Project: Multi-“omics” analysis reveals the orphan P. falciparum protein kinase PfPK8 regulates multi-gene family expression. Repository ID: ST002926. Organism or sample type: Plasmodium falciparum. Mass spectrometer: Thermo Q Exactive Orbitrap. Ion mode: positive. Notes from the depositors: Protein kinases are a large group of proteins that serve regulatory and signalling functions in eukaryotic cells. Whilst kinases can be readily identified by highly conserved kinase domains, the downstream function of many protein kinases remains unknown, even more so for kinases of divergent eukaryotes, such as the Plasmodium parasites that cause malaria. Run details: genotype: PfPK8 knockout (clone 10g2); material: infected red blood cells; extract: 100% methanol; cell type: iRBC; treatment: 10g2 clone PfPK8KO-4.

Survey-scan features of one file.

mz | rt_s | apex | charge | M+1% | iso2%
190.395 | 245 | 4.2e5 | - | - | -
190.269 | 245 | 4.1e5 | - | - | -
838.627 | 246 | 1.3e6 | - | - | -
690.505 | 246 | 1.3e6 | 1 | 34 | -
304.211 | 246 | 1.1e6 | - | - | -
332.242 | 246 | 9.6e5 | - | - | -
318.227 | 246 | 9.2e5 | - | - | -
332.119 | 246 | 8.3e5 | - | - | -
538.520 | 246 | 8.3e5 | - | - | -
86.178 | 246 | 4.8e5 | - | - | -
750.592 | 247 | 9.3e5 | - | - | -
752.562 | 247 | 8.3e5 | - | - | -
759.644 | 247 | 5.5e5 | - | - | -
681.516 | 249 | 7.3e5 | - | - | -
279.159 | 249 | 4.1e5 | - | - | -
245.174 | 249 | 9.8e5 | - | - | -
87.846 | 249 | 3.8e5 | - | - | -
290.196 | 251 | 1.1e6 | - | - | -
86.066 | 251 | 1.1e6 | - | - | -
1206.319 | 251 | 8.8e5 | - | - | -
231.159 | 252 | 1.0e6 | - | - | -
700.223 | 252 | 8.0e5 | - | - | -
271.190 | 252 | 4.3e5 | - | - | -
298.274 | 252 | 4.1e5 | - | - | -
100.075 | 252 | 3.3e5 | - | - | -
651.745 | 253 | 1.1e6 | - | - | -
722.561 | 253 | 1.0e6 | - | - | -
802.629 | 253 | 9.1e5 | - | - | -
341.263 | 254 | 1.3e6 | - | - | -
586.540 | 254 | 7.8e5 | - | - | -
642.531 | 255 | 1.2e6 | - | - | -
708.544 | 256 | 1.2e6 | - | - | -
1174.788 | 256 | 7.6e5 | - | - | -
87.287 | 257 | 7.5e5 | - | - | -
686.558 | 258 | 9.1e5 | - | - | -
653.412 | 258 | 7.4e5 | - | - | -
720.121 | 259 | 1.3e6 | - | - | -
631.733 | 259 | 1.3e6 | - | - | -
641.207 | 259 | 1.2e6 | - | - | -
739.576 | 259 | 1.0e6 | - | - | -
276.181 | 259 | 9.2e5 | - | - | -
737.576 | 259 | 1.3e6 | - | - | -
719.897 | 259 | 1.3e6 | 3 | 83 | -
614.391 | 259 | 1.2e6 | 2 | 78 | -
622.173 | 259 | 1.1e6 | - | - | -
656.862 | 259 | 8.3e5 | - | - | -
765.608 | 259 | 3.8e5 | - | - | -
644.500 | 260 | 1.2e6 | - | - | -
685.327 | 260 | 1.1e6 | - | - | -
607.275 | 260 | 1.0e6 | - | - | -
730.710 | 260 | 1.0e6 | - | - | -
749.360 | 260 | 9.9e5 | - | - | -
706.593 | 260 | 5.0e5 | - | - | -
796.498 | 261 | 1.3e6 | - | - | -
680.732 | 261 | 1.2e6 | - | - | -
719.450 | 261 | 1.2e6 | - | - | -
646.743 | 261 | 1.2e6 | - | - | -
646.854 | 261 | 1.1e6 | - | - | -
769.106 | 261 | 1.0e6 | - | - | -
670.046 | 261 | 1.0e6 | - | - | -
631.800 | 261 | 9.3e5 | - | - | -
791.244 | 261 | 7.3e5 | - | - | -
660.865 | 262 | 1.3e6 | - | - | -
626.841 | 262 | 1.1e6 | - | - | -
702.547 | 262 | 1.1e6 | - | - | -
701.559 | 262 | 1.0e6 | - | - | -
758.098 | 262 | 4.8e5 | - | - | -
747.092 | 263 | 1.3e6 | - | - | -
698.039 | 263 | 1.3e6 | - | - | -
735.962 | 263 | 1.1e6 | - | - | -
693.532 | 263 | 1.1e6 | - | - | -
631.621 | 263 | 9.5e5 | - | - | -
758.224 | 264 | 1.3e6 | - | - | -
631.844 | 264 | 1.3e6 | - | - | -
700.107 | 264 | 1.3e6 | 3 | 148 | -
729.681 | 264 | 1.2e6 | - | - | -
725.078 | 264 | 1.1e6 | - | - | -
614.690 | 264 | 8.9e5 | - | - | -
618.390 | 264 | 3.4e5 | - | - | -
739.354 | 265 | 1.2e6 | - | - | -
617.281 | 265 | 1.2e6 | - | - | -
747.221 | 265 | 7.6e5 | - | - | -
713.949 | 265 | 6.9e5 | - | - | -
660.326 | 266 | 1.3e6 | - | - | -
686.310 | 266 | 1.1e6 | - | - | -
685.231 | 266 | 1.1e6 | - | - | -
640.315 | 267 | 1.3e6 | - | - | -
87.511 | 267 | 1.2e6 | - | - | -
627.997 | 267 | 1.1e6 | - | - | -
262.164 | 267 | 1.1e6 | - | - | -
644.226 | 267 | 1.1e6 | - | - | -
660.507 | 267 | 1.0e6 | - | - | -
754.028 | 267 | 1.0e6 | - | - | -
729.524 | 267 | 8.6e5 | - | - | -
741.843 | 267 | 8.4e5 | - | - | -
392.287 | 267 | 8.4e5 | - | - | -
645.708 | 268 | 1.2e6 | - | - | -
661.529 | 268 | 1.1e6 | - | - | -
720.008 | 268 | 7.4e5 | - | - | -
203.127 | 269 | 1.2e6 | - | - | -
